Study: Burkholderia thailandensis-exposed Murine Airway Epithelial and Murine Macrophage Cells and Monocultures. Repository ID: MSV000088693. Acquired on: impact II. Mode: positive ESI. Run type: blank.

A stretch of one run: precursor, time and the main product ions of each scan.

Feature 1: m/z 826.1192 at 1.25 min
mz 146.0597 abund 27; mz 188.0709 abund 603; mz 205.0977 abund 617; mz 227.0801 abund 90; mz 622.0289 abund 999

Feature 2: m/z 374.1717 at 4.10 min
mz 69.0339 abund 29; mz 116.0707 abund 166; mz 172.0868 abund 334; mz 216.0769 abund 121; mz 243.0879 abund 999

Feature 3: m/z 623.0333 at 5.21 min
mz 103.0400 abund 106; mz 186.9626 abund 87; mz 269.9387 abund 123; mz 289.9439 abund 189; mz 291.9409 abund 128; mz 351.9595 abund 209; mz 393.9710 abund 525; mz 455.9867 abund 336; mz 540.0055 abund 768; mz 623.0301 abund 999

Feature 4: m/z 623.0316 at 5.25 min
mz 103.0390 abund 79; mz 269.9373 abund 132; mz 289.9433 abund 192; mz 331.9535 abund 220; mz 351.9608 abund 169; mz 393.9707 abund 399; mz 455.9869 abund 201; mz 540.0059 abund 639; mz 623.0316 abund 999

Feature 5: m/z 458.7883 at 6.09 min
mz 89.0599 abund 999; mz 102.0677 abund 189; mz 103.0395 abund 40; mz 124.0807 abund 73; mz 133.0859 abund 359; mz 177.1124 abund 73

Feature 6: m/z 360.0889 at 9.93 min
mz 125.1080 abund 232; mz 172.9563 abund 999; mz 174.9533 abund 300; mz 260.9896 abund 54; mz 343.0612 abund 88

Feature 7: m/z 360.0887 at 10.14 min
mz 125.1076 abund 221; mz 172.9561 abund 999; mz 174.9533 abund 313; mz 343.0619 abund 96; mz 358.2952 abund 51

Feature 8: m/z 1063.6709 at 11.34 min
mz 104.1074 abund 549; mz 184.0735 abund 999; mz 185.0769 abund 56; mz 258.1107 abund 26; mz 502.3296 abund 36; mz 520.3403 abund 479; mz 526.3306 abund 34; mz 544.3403 abund 398; mz 1063.6708 abund 646

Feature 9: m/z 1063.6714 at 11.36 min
mz 104.1073 abund 592; mz 184.0735 abund 999; mz 258.1100 abund 28; mz 502.3308 abund 47; mz 520.3394 abund 621; mz 526.3289 abund 38; mz 544.3394 abund 544; mz 1063.6697 abund 789

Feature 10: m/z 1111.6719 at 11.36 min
mz 104.1073 abund 634; mz 184.0734 abund 999; mz 258.1105 abund 24; mz 526.3290 abund 42; mz 544.3396 abund 630; mz 550.3287 abund 41; mz 568.3394 abund 560; mz 1111.6704 abund 796

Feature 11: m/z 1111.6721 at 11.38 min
mz 104.1075 abund 641; mz 105.1109 abund 34; mz 184.0735 abund 999; mz 185.0771 abund 56; mz 258.1106 abund 28; mz 526.3304 abund 57; mz 544.3399 abund 824; mz 550.3297 abund 54; mz 568.3399 abund 748; mz 1111.6713 abund 838

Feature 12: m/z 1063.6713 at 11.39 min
mz 104.1075 abund 622; mz 184.0736 abund 999; mz 258.1110 abund 30; mz 502.3302 abund 44; mz 520.3399 abund 539; mz 526.3306 abund 38; mz 544.3399 abund 488; mz 1063.6693 abund 825

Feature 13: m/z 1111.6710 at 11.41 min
mz 104.1076 abund 680; mz 184.0738 abund 999; mz 185.0773 abund 53; mz 258.1104 abund 28; mz 526.3311 abund 40; mz 544.3406 abund 662; mz 550.3292 abund 39; mz 568.3409 abund 579; mz 1111.6715 abund 768

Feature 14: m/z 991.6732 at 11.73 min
mz 104.1071 abund 420; mz 105.1104 abund 24; mz 184.0732 abund 730; mz 185.0766 abund 37; mz 258.1100 abund 24; mz 313.2735 abund 15; mz 478.3285 abund 88; mz 496.3390 abund 999; mz 497.3424 abund 247; mz 510.3551 abund 11; mz 991.6694 abund 528

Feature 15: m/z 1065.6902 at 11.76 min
mz 104.1074 abund 683; mz 184.0736 abund 999; mz 258.1107 abund 33; mz 478.3303 abund 50; mz 496.3402 abund 652; mz 552.3443 abund 33; mz 570.3557 abund 452; mz 1065.6862 abund 797

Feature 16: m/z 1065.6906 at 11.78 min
mz 104.1076 abund 676; mz 184.0739 abund 999; mz 258.1115 abund 35; mz 478.3296 abund 41; mz 496.3406 abund 595; mz 552.3470 abund 31; mz 570.3567 abund 443; mz 1063.6753 abund 20; mz 1065.6876 abund 793

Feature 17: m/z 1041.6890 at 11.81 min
mz 104.1075 abund 602; mz 184.0738 abund 999; mz 258.1099 abund 28; mz 478.3301 abund 50; mz 496.3404 abund 636; mz 528.3456 abund 38; mz 544.3390 abund 11; mz 546.3560 abund 526; mz 1041.6890 abund 759

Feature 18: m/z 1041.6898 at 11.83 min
mz 104.1078 abund 633; mz 184.0743 abund 999; mz 258.1117 abund 30; mz 478.3300 abund 43; mz 496.3411 abund 556; mz 528.3474 abund 30; mz 546.3569 abund 413; mz 1041.6879 abund 707

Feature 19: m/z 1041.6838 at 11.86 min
mz 104.1074 abund 514; mz 184.0736 abund 999; mz 258.1097 abund 22; mz 478.3297 abund 35; mz 496.3398 abund 359; mz 522.3544 abund 29; mz 546.3549 abund 284; mz 1039.6710 abund 19; mz 1041.6868 abund 494

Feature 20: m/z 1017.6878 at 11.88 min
mz 104.1070 abund 154; mz 184.0729 abund 999; mz 185.0765 abund 55; mz 478.3276 abund 17; mz 496.3385 abund 198; mz 522.3531 abund 68; mz 1017.6830 abund 310

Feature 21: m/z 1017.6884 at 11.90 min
mz 104.1073 abund 150; mz 184.0734 abund 999; mz 478.3294 abund 18; mz 496.3394 abund 186; mz 522.3568 abund 69; mz 1017.6864 abund 321

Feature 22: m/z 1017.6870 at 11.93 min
mz 104.1075 abund 163; mz 184.0737 abund 999; mz 496.3397 abund 153; mz 522.3572 abund 52; mz 1017.6852 abund 312

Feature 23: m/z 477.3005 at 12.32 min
mz 105.0704 abund 999; mz 147.0800 abund 47; mz 184.0746 abund 111

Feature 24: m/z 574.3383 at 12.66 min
mz 104.1075 abund 42; mz 149.0234 abund 999; mz 184.0733 abund 115; mz 205.0859 abund 353; mz 279.1589 abund 420

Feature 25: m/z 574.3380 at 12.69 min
mz 104.1074 abund 29; mz 149.0233 abund 999; mz 184.0737 abund 89; mz 205.0859 abund 366; mz 279.1592 abund 365; mz 572.3707 abund 27

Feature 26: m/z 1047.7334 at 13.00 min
mz 104.1072 abund 413; mz 184.0732 abund 619; mz 185.0770 abund 33; mz 258.1096 abund 17; mz 506.3610 abund 73; mz 524.3705 abund 999; mz 525.3742 abund 262; mz 538.3884 abund 11; mz 1047.7322 abund 571

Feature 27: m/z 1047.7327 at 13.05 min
mz 104.1071 abund 466; mz 184.0732 abund 742; mz 258.1096 abund 19; mz 506.3601 abund 71; mz 524.3704 abund 999; mz 1047.7319 abund 631

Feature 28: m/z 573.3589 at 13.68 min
mz 89.0597 abund 113; mz 105.0702 abund 999; mz 225.1278 abund 38; mz 573.3576 abund 169

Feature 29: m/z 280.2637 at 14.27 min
mz 95.0853 abund 101; mz 121.0284 abund 48; mz 149.0233 abund 999

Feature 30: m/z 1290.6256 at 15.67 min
mz 581.2433 abund 106; mz 637.3046 abund 999; mz 654.3309 abund 340; mz 659.2858 abund 46; mz 972.9822 abund 23; mz 975.4590 abund 33; mz 1273.6022 abund 96; mz 1290.6284 abund 174

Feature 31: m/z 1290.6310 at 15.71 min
mz 637.3045 abund 999; mz 654.3315 abund 242; mz 972.9813 abund 29; mz 1273.6049 abund 78; mz 1290.6284 abund 312

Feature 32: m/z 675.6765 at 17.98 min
mz 83.0864 abund 54; mz 86.0971 abund 39; mz 95.0861 abund 36; mz 97.1017 abund 62; mz 109.1017 abund 29; mz 114.0918 abund 41; mz 124.9998 abund 35; mz 135.1172 abund 32; mz 149.1329 abund 30; mz 184.0737 abund 957; mz 185.0774 abund 49; mz 303.3048 abund 49; mz 321.3164 abund 69; mz 338.3417 abund 999

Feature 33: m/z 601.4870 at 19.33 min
mz 164.9858 abund 481; mz 179.0018 abund 928; mz 180.9808 abund 256; mz 194.9968 abund 500; mz 197.0126 abund 294; mz 213.0074 abund 233; mz 229.0018 abund 224; mz 249.0807 abund 50; mz 601.4860 abund 999

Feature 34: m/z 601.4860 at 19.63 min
mz 164.9861 abund 458; mz 179.0018 abund 999; mz 180.9808 abund 293; mz 182.9964 abund 55; mz 194.9967 abund 547; mz 197.0123 abund 272; mz 198.9923 abund 118; mz 210.9916 abund 155; mz 213.0076 abund 198; mz 214.9860 abund 88; mz 229.0031 abund 138; mz 249.0800 abund 69; mz 267.0916 abund 40; mz 601.4861 abund 593

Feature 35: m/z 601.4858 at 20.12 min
mz 164.9860 abund 485; mz 179.0015 abund 999; mz 180.9818 abund 301; mz 182.9961 abund 42; mz 194.9966 abund 555; mz 197.0119 abund 301; mz 213.0070 abund 187; mz 229.0027 abund 157; mz 249.0787 abund 51; mz 601.4866 abund 628

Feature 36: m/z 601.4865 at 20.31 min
mz 164.9859 abund 471; mz 179.0015 abund 999; mz 180.9811 abund 353; mz 194.9965 abund 543; mz 197.0121 abund 268; mz 210.9915 abund 147; mz 213.0072 abund 209; mz 229.0022 abund 170; mz 249.0792 abund 59; mz 267.0905 abund 45; mz 601.4857 abund 753

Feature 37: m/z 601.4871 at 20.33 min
mz 164.9859 abund 532; mz 179.0015 abund 999; mz 180.9807 abund 307; mz 182.9972 abund 43; mz 194.9965 abund 555; mz 197.0121 abund 282; mz 210.9911 abund 146; mz 213.0075 abund 210; mz 229.0020 abund 174; mz 249.0795 abund 71; mz 601.4855 abund 600

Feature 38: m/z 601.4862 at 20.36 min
mz 164.9858 abund 430; mz 179.0011 abund 999; mz 180.9807 abund 323; mz 182.9957 abund 48; mz 194.9960 abund 531; mz 197.0118 abund 280; mz 198.9912 abund 97; mz 210.9908 abund 148; mz 213.0067 abund 190; mz 229.0018 abund 167; mz 249.0796 abund 43; mz 601.4854 abund 598

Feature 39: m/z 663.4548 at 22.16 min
mz 147.1165 abund 17; mz 327.0783 abund 37; mz 383.1410 abund 221; mz 439.2028 abund 676; mz 495.2650 abund 999; mz 551.3280 abund 139; mz 607.3896 abund 169; mz 663.4518 abund 785

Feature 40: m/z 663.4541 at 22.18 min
mz 327.0784 abund 39; mz 383.1408 abund 215; mz 439.2029 abund 719; mz 495.2654 abund 999; mz 551.3281 abund 129; mz 607.3900 abund 155; mz 663.4518 abund 661

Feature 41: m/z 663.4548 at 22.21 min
mz 307.1091 abund 29; mz 327.0786 abund 37; mz 383.1409 abund 221; mz 439.2036 abund 674; mz 495.2662 abund 999; mz 551.3292 abund 135; mz 607.3901 abund 157; mz 663.4529 abund 642

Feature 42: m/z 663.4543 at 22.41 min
mz 147.1183 abund 18; mz 327.0794 abund 36; mz 383.1417 abund 237; mz 439.2045 abund 706; mz 495.2666 abund 999; mz 551.3286 abund 126; mz 607.3920 abund 173; mz 663.4541 abund 719

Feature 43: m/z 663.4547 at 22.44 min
mz 121.0145 abund 10; mz 147.1175 abund 20; mz 327.0779 abund 46; mz 383.1406 abund 241; mz 439.2040 abund 709; mz 495.2656 abund 999; mz 551.3287 abund 122; mz 607.3906 abund 151; mz 663.4520 abund 720

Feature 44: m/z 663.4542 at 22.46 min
mz 121.0142 abund 15; mz 147.1178 abund 17; mz 327.0778 abund 43; mz 383.1404 abund 224; mz 439.2028 abund 674; mz 495.2651 abund 999; mz 551.3278 abund 144; mz 607.3896 abund 182; mz 663.4517 abund 742
